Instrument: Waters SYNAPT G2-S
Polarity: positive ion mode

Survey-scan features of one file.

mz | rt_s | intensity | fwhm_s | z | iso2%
410.266 | 837 | 4.0e2 | 6 | - | -
300.231 | 837 | 6.5e2 | 1 | - | -
347.170 | 837 | 4.0e2 | 4 | - | -
194.974 | 837 | 3.9e2 | 6 | - | -
279.128 | 838 | 6.1e2 | 5 | - | -
173.059 | 838 | 4.2e2 | 6 | - | -
759.182 | 838 | 4.4e2 | 2 | - | -
513.366 | 838 | 3.8e2 | 3 | - | -
364.177 | 838 | 3.7e2 | 4 | - | -
236.056 | 838 | 8.0e2 | 4 | - | -
178.058 | 838 | 4.8e2 | 2 | - | -
347.166 | 838 | 4.7e2 | 4 | - | -
237.052 | 838 | 3.7e2 | 2 | - | -
262.058 | 839 | 4.1e2 | 2 | - | -
179.052 | 839 | 3.8e2 | 5 | - | -
364.790 | 839 | 5.9e2 | 3 | - | -
610.163 | 839 | 5.1e2 | 1 | - | -
192.071 | 839 | 4.3e2 | 4 | - | -
257.192 | 840 | 4.0e2 | 4 | 2 | -
156.958 | 841 | 4.8e2 | 3 | - | -
300.233 | 841 | 3.9e2 | 3 | - | -
178.055 | 841 | 6.4e2 | 4 | - | -
137.006 | 841 | 4.5e2 | 2 | - | -
685.172 | 842 | 5.3e2 | 2 | - | -
255.027 | 842 | 6.2e2 | 8 | - | -
499.035 | 842 | 4.8e2 | 13 | - | -
300.228 | 843 | 5.4e2 | 5 | - | -
758.186 | 843 | 4.7e2 | 13 | - | -
427.286 | 843 | 4.4e2 | 3 | - | -
161.059 | 843 | 3.7e2 | 3 | - | -
251.024 | 844 | 8.2e2 | 3 | - | -
236.056 | 844 | 6.4e2 | 13 | - | -
238.020 | 845 | 5.2e2 | 4 | - | -
279.129 | 846 | 4.9e2 | 4 | - | -
685.167 | 846 | 5.5e2 | 3 | - | -
364.276 | 848 | 4.9e2 | 4 | - | -
137.005 | 848 | 6.2e2 | 3 | - | -
428.834 | 848 | 4.0e2 | 7 | - | -
684.177 | 848 | 5.3e2 | 5 | - | -
257.191 | 848 | 4.2e2 | 9 | - | -
178.056 | 849 | 5.2e2 | 3 | - | -
281.143 | 850 | 5.1e2 | 8 | - | -
163.038 | 850 | 4.5e2 | 9 | - | -
179.049 | 850 | 4.3e2 | 2 | - | -
173.058 | 851 | 4.8e2 | 5 | - | -
304.290 | 851 | 8.2e2 | 7 | 1 | -
239.015 | 851 | 4.4e2 | 8 | - | -
759.188 | 851 | 3.7e2 | 16 | - | -
376.950 | 852 | 4.0e2 | 6 | - | -
161.048 | 852 | 6.8e2 | 1 | - | -
350.104 | 852 | 4.3e2 | 5 | - | -
337.991 | 852 | 3.9e2 | 1 | - | -
132.014 | 852 | 6.6e2 | 5 | - | -
342.756 | 852 | 4.4e2 | 2 | - | -
262.051 | 853 | 4.1e2 | 4 | - | -
321.750 | 854 | 7.2e2 | 4 | - | -
134.025 | 854 | 4.5e2 | 4 | - | -
150.025 | 854 | 4.0e2 | 8 | - | -
178.055 | 854 | 7.0e2 | 9 | - | -
101.005 | 854 | 4.8e2 | 5 | - | -
364.174 | 856 | 4.4e2 | 6 | - | -
470.325 | 856 | 4.2e2 | 2 | - | -
62.990 | 857 | 3.9e2 | 5 | - | -
513.370 | 857 | 4.1e2 | 2 | - | -
300.231 | 857 | 4.8e2 | 2 | 2 | -
536.139 | 858 | 3.8e2 | 1 | - | -
384.249 | 858 | 6.2e2 | 7 | - | -
386.309 | 858 | 4.2e2 | 8 | - | -
758.184 | 858 | 5.2e2 | 6 | - | -
262.057 | 859 | 6.6e2 | 2 | - | -
318.982 | 859 | 4.6e2 | 9 | - | -
347.168 | 860 | 4.1e2 | 9 | - | -
446.036 | 860 | 5.0e2 | 20 | - | -
279.128 | 861 | 8.4e2 | 5 | - | -
361.352 | 861 | 3.9e2 | 11 | - | -
343.269 | 862 | 5.6e2 | 7 | - | -
610.164 | 862 | 4.4e2 | 7 | - | -
262.058 | 864 | 4.3e2 | 2 | - | -
147.044 | 864 | 8.4e2 | 8 | - | -
499.035 | 864 | 5.5e2 | 6 | - | -
163.039 | 864 | 4.9e2 | 10 | - | -
97.010 | 864 | 3.8e2 | 2 | - | -
367.223 | 865 | 5.9e2 | 5 | - | -
364.274 | 865 | 5.2e2 | 8 | - | -
321.236 | 865 | 3.9e2 | 9 | - | -
342.755 | 866 | 5.0e2 | 2 | - | -
62.990 | 866 | 5.6e2 | 4 | - | -
132.015 | 866 | 5.1e2 | 8 | - | -
407.314 | 866 | 4.4e2 | 2 | 2 | -
341.209 | 867 | 7.6e2 | 7 | - | -
685.171 | 867 | 5.1e2 | 6 | 1 | -
497.039 | 867 | 4.9e2 | 11 | - | -
427.290 | 867 | 6.9e2 | 13 | - | -
192.071 | 867 | 5.9e2 | 1 | - | -
295.123 | 867 | 5.4e2 | 1 | - | -
118.002 | 867 | 5.1e2 | 3 | - | -
364.789 | 867 | 4.9e2 | 3 | - | -
134.024 | 867 | 3.9e2 | 9 | - | -
297.137 | 868 | 8.7e2 | 31 | - | -
758.186 | 868 | 6.5e2 | 4 | 1 | -
501.031 | 868 | 5.7e2 | 1 | - | -
300.230 | 868 | 5.2e2 | 2 | - | -
145.029 | 868 | 4.4e2 | 8 | - | -
269.107 | 868 | 6.6e2 | 18 | - | -
136.012 | 868 | 4.4e2 | 2 | - | -
364.177 | 868 | 4.0e2 | 3 | - | -
442.159 | 868 | 4.7e2 | 19 | - | -
176.070 | 868 | 4.3e2 | 5 | - | -
262.052 | 869 | 5.9e2 | 3 | - | -
758.192 | 869 | 5.7e2 | 2 | - | -
470.328 | 869 | 4.0e2 | 22 | - | -
686.170 | 869 | 4.2e2 | 3 | - | -
758.185 | 870 | 5.5e2 | 9 | - | -
444.040 | 870 | 3.9e2 | 12 | - | -
342.757 | 870 | 4.5e2 | 3 | - | -
759.183 | 870 | 4.4e2 | 1 | - | -
278.710 | 870 | 5.1e2 | 6 | - | -
612.155 | 871 | 4.3e2 | 6 | - | -
299.715 | 871 | 4.2e2 | 2 | - | -
236.055 | 871 | 6.6e2 | 5 | - | -
428.834 | 873 | 4.2e2 | 8 | - | -
350.102 | 873 | 5.1e2 | 5 | - | -
239.013 | 876 | 4.6e2 | 9 | - | -
376.950 | 876 | 4.2e2 | 5 | - | -
364.275 | 876 | 4.7e2 | 5 | - | -
321.750 | 877 | 6.3e2 | 7 | - | -
142.037 | 877 | 5.6e2 | 2 | - | -
341.210 | 878 | 7.6e2 | 26 | - | -
278.710 | 878 | 4.0e2 | 10 | - | -
262.054 | 878 | 8.2e2 | 36 | - | -
236.055 | 878 | 7.1e2 | 2 | - | -
279.128 | 879 | 5.8e2 | 3 | - | -
367.222 | 879 | 4.4e2 | 7 | - | -
132.017 | 879 | 4.3e2 | 2 | - | -
101.004 | 879 | 5.2e2 | 12 | - | -
338.163 | 880 | 4.4e2 | 2 | - | -
281.143 | 880 | 7.3e2 | 5 | - | -
79.054 | 880 | 6.6e2 | 1 | - | -
407.315 | 880 | 4.7e2 | 7 | - | -
255.029 | 880 | 4.5e2 | 3 | - | -
364.791 | 880 | 5.0e2 | 2 | - | -
238.022 | 880 | 4.6e2 | 1 | - | -
304.292 | 881 | 6.0e2 | 4 | - | -
118.000 | 881 | 4.8e2 | 4 | - | -
212.134 | 881 | 3.9e2 | 3 | - | -
347.167 | 881 | 4.2e2 | 6 | - | -
410.264 | 881 | 3.9e2 | 4 | - | -
136.011 | 881 | 6.2e2 | 3 | - | -
322.937 | 881 | 4.7e2 | 4 | - | -
295.123 | 881 | 4.7e2 | 8 | - | -
686.169 | 881 | 4.1e2 | 1 | - | -
132.015 | 881 | 6.3e2 | 6 | - | -
156.958 | 881 | 4.7e2 | 7 | - | -
137.005 | 881 | 4.3e2 | 4 | - | -
192.072 | 883 | 5.3e2 | 3 | - | -
299.714 | 883 | 5.8e2 | 3 | - | -
257.190 | 884 | 4.1e2 | 2 | - | -
364.175 | 884 | 3.9e2 | 4 | - | -
322.251 | 884 | 3.9e2 | 3 | - | -
385.794 | 884 | 6.1e2 | 1 | - | -
470.330 | 884 | 4.7e2 | 14 | - | -
501.033 | 884 | 3.9e2 | 10 | - | -
219.008 | 884 | 5.6e2 | 17 | - | -
236.056 | 885 | 8.3e2 | 8 | - | -
163.039 | 885 | 4.4e2 | 6 | - | -
427.288 | 885 | 6.0e2 | 19 | - | -
361.081 | 885 | 8.5e2 | 17 | - | -
178.055 | 885 | 7.3e2 | 28 | - | -
341.207 | 885 | 5.7e2 | 1 | - | -
134.026 | 885 | 3.8e2 | 4 | - | -
343.270 | 886 | 5.7e2 | 5 | - | -
192.068 | 886 | 4.1e2 | 4 | - | -
178.057 | 888 | 6.6e2 | 4 | - | -
384.248 | 889 | 6.8e2 | 14 | - | -
342.754 | 889 | 7.8e2 | 3 | - | -
446.035 | 889 | 4.8e2 | 5 | - | -
117.999 | 890 | 4.7e2 | 8 | - | -
384.252 | 890 | 5.5e2 | 3 | - | -
236.055 | 890 | 5.0e2 | 7 | - | -
161.048 | 890 | 6.2e2 | 2 | - | -
132.016 | 891 | 5.0e2 | 8 | - | -
176.069 | 891 | 4.8e2 | 2 | - | -
686.172 | 891 | 3.9e2 | 5 | - | -
334.327 | 891 | 3.9e2 | 5 | - | -
62.990 | 891 | 3.7e2 | 5 | - | -
758.190 | 891 | 4.1e2 | 5 | - | -
297.140 | 891 | 7.0e2 | 6 | - | -
367.223 | 891 | 6.6e2 | 4 | - | -
444.039 | 891 | 4.7e2 | 5 | - | -
318.981 | 891 | 4.4e2 | 2 | - | -
513.368 | 891 | 3.9e2 | 3 | - | -
194.974 | 893 | 3.9e2 | 4 | - | -
384.252 | 894 | 3.8e2 | 1 | - | -
127.019 | 894 | 3.8e2 | 2 | - | -
161.060 | 895 | 3.9e2 | 1 | - | -
337.992 | 895 | 4.0e2 | 1 | - | -
300.230 | 895 | 6.6e2 | 4 | - | -
132.014 | 895 | 5.2e2 | 2 | - | -
386.312 | 895 | 4.3e2 | 2 | - | -
376.949 | 895 | 4.0e2 | 6 | - | -
